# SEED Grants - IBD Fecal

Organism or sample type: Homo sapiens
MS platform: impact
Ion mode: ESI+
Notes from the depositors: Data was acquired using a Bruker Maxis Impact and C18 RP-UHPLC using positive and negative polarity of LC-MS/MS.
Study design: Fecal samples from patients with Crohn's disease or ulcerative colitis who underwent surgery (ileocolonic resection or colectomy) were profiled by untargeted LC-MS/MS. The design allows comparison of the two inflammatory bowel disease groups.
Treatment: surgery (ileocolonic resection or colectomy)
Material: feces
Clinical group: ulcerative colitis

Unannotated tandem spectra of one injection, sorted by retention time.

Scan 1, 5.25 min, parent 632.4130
**TALL (above 30% of base peak)** 355.2631,465.2520
**MEDIUM (5-30%)** 356.2673,373.2741,447.2444,448.2459,466.2554,483.2631
**SHORT (below 5%)** 245.1532,337.2545,374.2837,431.2727,467.2619

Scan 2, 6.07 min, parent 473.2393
**TALL (above 30% of base peak)** 306.2821,431.2515,449.2589,471.3094
**MEDIUM (5-30%)** 450.2635

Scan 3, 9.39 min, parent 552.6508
**TALL (above 30% of base peak)** 550.6287
**SHORT (below 5%)** 190.9020

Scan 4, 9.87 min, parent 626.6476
**TALL (above 30% of base peak)** 623.0297,624.0344
**MEDIUM (5-30%)** 393.9713,540.0057,541.0118,559.0156,625.0391
**SHORT (below 5%)** 190.9017,333.9493,394.9730,415.9731,457.0005,476.9935,477.9872,478.9930,542.0081,622.0250

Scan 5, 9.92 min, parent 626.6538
**TALL (above 30% of base peak)** 623.0312,624.0342
**MEDIUM (5-30%)** 190.9014,477.9934,478.9925,541.0094,542.0134,559.0191,622.0265,625.0366
**SHORT (below 5%)** 248.9178,289.9447,331.9555,393.9750,394.9757,476.9959,479.9986,540.0102

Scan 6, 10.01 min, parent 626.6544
**TALL (above 30% of base peak)** 623.0317,624.0370
**MEDIUM (5-30%)** 190.9007,478.9913,541.0124,542.0104,559.0187,625.0392
**SHORT (below 5%)** 331.9554,393.9685,455.9902,456.9850,476.9972,477.9979,479.9926,539.9987,558.0211,622.0303

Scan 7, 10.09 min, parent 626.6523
**TALL (above 30% of base peak)** 623.0306,624.0347
**MEDIUM (5-30%)** 190.9011,289.9427,394.9817,477.9948,478.9952,541.0068,542.0068,625.0351
**SHORT (below 5%)** 393.9680,413.9777,476.9919,539.9965,559.0223,560.0198,622.0302

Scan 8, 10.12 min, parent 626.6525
**TALL (above 30% of base peak)** 623.0324,624.0335
**MEDIUM (5-30%)** 190.9033,477.9920,478.9880,540.0031,541.0082,542.0033,559.0194,622.0210,625.0372
**SHORT (below 5%)** 352.9655,394.9756,395.9683
